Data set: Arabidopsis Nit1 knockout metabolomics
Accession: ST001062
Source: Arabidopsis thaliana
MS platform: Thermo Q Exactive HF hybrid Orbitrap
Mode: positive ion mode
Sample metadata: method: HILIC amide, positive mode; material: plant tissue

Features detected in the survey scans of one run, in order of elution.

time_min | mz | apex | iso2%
4.66 | 226.084 | 9.0e5 | -
4.66 | 425.121 | 7.7e5 | -
4.66 | 210.110 | 7.1e5 | -
4.66 | 106.050 | 6.0e5 | -
4.66 | 217.068 | 5.6e5 | -
4.66 | 373.184 | 5.4e5 | -
4.66 | 341.064 | 1.9e6 | 8
4.66 | 148.061 | 1.1e6 | -
4.66 | 325.090 | 1.1e6 | -
4.66 | 543.314 | 1.1e6 | -
4.66 | 215.016 | 9.2e5 | -
4.66 | 303.105 | 8.3e5 | -
4.67 | 210.061 | 2.1e6 | 5
4.67 | 259.079 | 1.1e6 | -
4.67 | 320.134 | 8.9e5 | -
4.68 | 88.076 | 3.4e6 | -
4.68 | 298.150 | 9.4e5 | -
4.68 | 254.124 | 8.8e5 | -
4.69 | 275.053 | 1.5e6 | -
4.70 | 559.288 | 9.9e5 | -
4.70 | 526.263 | 7.4e5 | -
4.71 | 540.244 | 4.0e6 | 26
4.71 | 561.174 | 1.7e6 | -
4.71 | 92.037 | 1.4e6 | -
4.71 | 219.102 | 1.3e6 | -
4.71 | 304.206 | 9.5e5 | -
4.71 | 117.433 | 5.6e5 | -
4.71 | 408.052 | 2.8e6 | -
4.71 | 234.160 | 2.1e6 | -
4.71 | 114.066 | 1.3e6 | -
4.71 | 155.041 | 9.6e5 | -
4.71 | 295.085 | 7.0e5 | -
4.71 | 308.132 | 6.1e5 | -
4.71 | 139.067 | 5.9e5 | -
4.71 | 116.737 | 5.7e5 | -
4.71 | 117.435 | 5.6e5 | -
4.71 | 97.076 | 5.5e5 | -
4.72 | 116.079 | 1.3e6 | -
4.74 | 105.110 | 3.3e6 | -
4.74 | 232.120 | 1.4e6 | -
4.74 | 103.131 | 5.9e5 | -
4.74 | 117.093 | 7.9e5 | -
4.74 | 115.552 | 5.9e5 | -
4.75 | 392.078 | 1.3e6 | -
4.75 | 674.439 | 6.2e5 | -
4.75 | 517.186 | 6.0e5 | -
4.75 | 558.191 | 5.9e5 | -
4.75 | 409.055 | 5.9e5 | -
4.76 | 672.424 | 9.2e5 | -
4.76 | 160.076 | 6.9e5 | -
4.76 | 650.439 | 5.8e5 | -
4.77 | 118.065 | 2.1e6 | -
4.77 | 104.103 | 8.4e5 | -
4.78 | 528.180 | 4.4e6 | -
4.78 | 136.062 | 2.3e6 | -
4.78 | 400.106 | 1.1e6 | -
4.78 | 92.037 | 7.9e5 | -
4.78 | 130.065 | 7.7e5 | -
4.78 | 385.135 | 7.1e5 | -
4.78 | 137.046 | 6.7e5 | -
4.78 | 269.101 | 6.2e5 | -
4.78 | 67.025 | 6.1e5 | -
4.78 | 224.092 | 5.3e5 | -
4.78 | 417.133 | 3.1e6 | -
4.78 | 267.098 | 2.8e6 | -
4.78 | 142.086 | 2.0e6 | -
4.78 | 103.058 | 9.8e5 | -
4.78 | 420.149 | 5.6e5 | -
4.79 | 113.164 | 3.6e6 | -
4.79 | 104.111 | 9.9e5 | -
4.81 | 163.133 | 2.3e6 | -
4.81 | 104.103 | 9.8e5 | -
4.81 | 138.128 | 2.7e6 | -
4.81 | 218.103 | 2.0e6 | 10
4.81 | 478.124 | 1.9e6 | 13
4.81 | 343.296 | 1.5e6 | -
4.81 | 300.166 | 1.3e6 | -
4.81 | 436.123 | 1.1e6 | -
4.81 | 100.112 | 9.9e5 | -
4.81 | 342.228 | 9.2e5 | -
4.81 | 762.491 | 5.7e5 | -
4.82 | 372.202 | 4.4e6 | 3
4.82 | 155.070 | 2.7e6 | -
4.82 | 104.110 | 1.5e6 | -
4.82 | 704.487 | 6.1e5 | -
4.83 | 86.096 | 1.5e6 | -
4.84 | 92.037 | 1.2e6 | -
4.84 | 95.049 | 5.6e5 | -
4.84 | 350.145 | 5.4e5 | -
4.84 | 528.180 | 4.6e6 | 5
4.84 | 370.096 | 2.5e6 | -
4.84 | 146.060 | 1.8e6 | -
4.84 | 418.135 | 1.7e6 | -
4.84 | 373.090 | 9.9e5 | -
4.84 | 208.043 | 8.5e5 | -
4.84 | 702.471 | 8.4e5 | -
4.84 | 284.171 | 8.4e5 | -
4.84 | 613.483 | 7.1e5 | -
4.84 | 357.116 | 5.9e5 | -
4.84 | 410.158 | 5.6e5 | -
4.85 | 291.029 | 2.1e6 | 15
4.85 | 86.097 | 1.5e6 | -
4.85 | 267.144 | 5.4e5 | -
4.87 | 214.080 | 7.4e5 | -
4.89 | 408.052 | 3.2e6 | 9
4.89 | 425.121 | 2.4e6 | 7
4.89 | 409.147 | 7.7e5 | -
4.90 | 156.113 | 2.1e6 | -
4.90 | 305.100 | 1.5e6 | 6
4.90 | 92.037 | 1.4e6 | -
4.90 | 289.126 | 1.3e6 | -
4.90 | 354.176 | 7.9e5 | -
4.90 | 375.106 | 7.7e5 | -
4.91 | 376.100 | 2.5e6 | -
4.91 | 720.554 | 2.3e6 | 8
4.91 | 591.148 | 2.2e6 | 10
4.91 | 481.111 | 1.6e6 | 9
4.91 | 676.455 | 1.6e6 | 10
4.91 | 355.118 | 1.5e6 | -
4.91 | 575.174 | 1.2e6 | 8
4.91 | 61.040 | 1.2e6 | -
4.91 | 460.182 | 1.1e6 | -
4.91 | 571.222 | 9.7e5 | -
4.91 | 343.118 | 6.8e5 | -
4.91 | 219.065 | 6.3e5 | -
4.91 | 137.060 | 6.0e5 | -
4.91 | 326.124 | 5.8e5 | -
4.91 | 192.066 | 1.9e6 | -
4.91 | 343.296 | 9.3e5 | -
4.92 | 371.145 | 3.3e6 | 3
4.92 | 118.065 | 2.1e6 | -
4.92 | 389.158 | 5.9e5 | -
4.93 | 319.137 | 7.8e5 | -
4.93 | 373.183 | 5.3e5 | -
4.94 | 674.440 | 1.4e6 | -
4.94 | 335.111 | 6.1e5 | -
4.95 | 100.112 | 2.9e6 | -
4.95 | 558.191 | 6.8e5 | -
4.95 | 526.112 | 6.1e5 | -
4.95 | 64.351 | 5.5e5 | -
4.96 | 528.180 | 4.6e6 | 6
4.96 | 88.076 | 2.8e6 | -
4.96 | 470.145 | 2.1e6 | -
4.96 | 118.065 | 2.0e6 | -
4.96 | 505.182 | 1.1e6 | -
4.96 | 287.055 | 1.1e6 | -
4.97 | 259.123 | 8.5e5 | -
4.98 | 130.065 | 4.3e6 | -
4.98 | 88.076 | 3.1e6 | -
4.99 | 153.127 | 1.8e6 | -
4.99 | 176.110 | 9.9e5 | -
4.99 | 214.102 | 5.6e5 | -
4.99 | 160.076 | 3.5e6 | -
4.99 | 124.087 | 1.2e6 | -
4.99 | 676.455 | 7.7e5 | -
4.99 | 500.155 | 7.3e5 | -
4.99 | 517.158 | 6.7e5 | -
5.00 | 177.066 | 2.5e6 | -
5.00 | 436.123 | 1.0e6 | -
5.00 | 416.433 | 8.8e5 | -
5.01 | 138.128 | 4.5e6 | -
5.01 | 218.103 | 3.7e6 | 8
5.01 | 438.234 | 3.1e6 | 5
5.01 | 478.124 | 3.0e6 | 16
5.01 | 118.065 | 2.2e6 | -
5.01 | 302.124 | 1.6e6 | -
5.01 | 129.102 | 1.3e6 | -
5.01 | 170.100 | 1.0e6 | -
5.01 | 339.119 | 7.6e5 | -
5.01 | 674.439 | 7.2e5 | -
5.01 | 102.821 | 6.2e5 | -
5.01 | 105.417 | 6.1e5 | -
5.01 | 104.399 | 5.6e5 | -
5.01 | 282.155 | 5.5e5 | -
5.02 | 570.219 | 3.3e6 | -
5.02 | 314.181 | 1.6e6 | -
5.02 | 124.112 | 1.3e6 | -
5.02 | 108.132 | 1.3e6 | -
5.02 | 495.150 | 9.0e5 | -
5.02 | 474.234 | 5.8e5 | -
5.02 | 103.815 | 5.6e5 | -
5.04 | 373.128 | 4.4e6 | -
5.04 | 355.118 | 1.5e6 | -
5.05 | 214.101 | 6.7e5 | -
5.05 | 591.148 | 6.6e5 | -
5.05 | 77.039 | 5.3e5 | -
5.06 | 112.076 | 2.7e6 | -
5.06 | 318.301 | 5.6e5 | -
5.07 | 399.216 | 2.0e6 | -
5.07 | 393.135 | 2.0e6 | 12
5.07 | 377.161 | 1.7e6 | -
5.07 | 459.163 | 1.1e6 | -
5.07 | 400.237 | 1.0e6 | -
5.07 | 600.229 | 7.3e5 | -
5.07 | 443.189 | 7.2e5 | -
5.08 | 142.098 | 2.9e6 | -
5.08 | 70.065 | 2.2e6 | -
5.08 | 111.092 | 1.3e6 | -
5.08 | 175.115 | 1.2e6 | -
5.08 | 83.060 | 1.1e6 | -
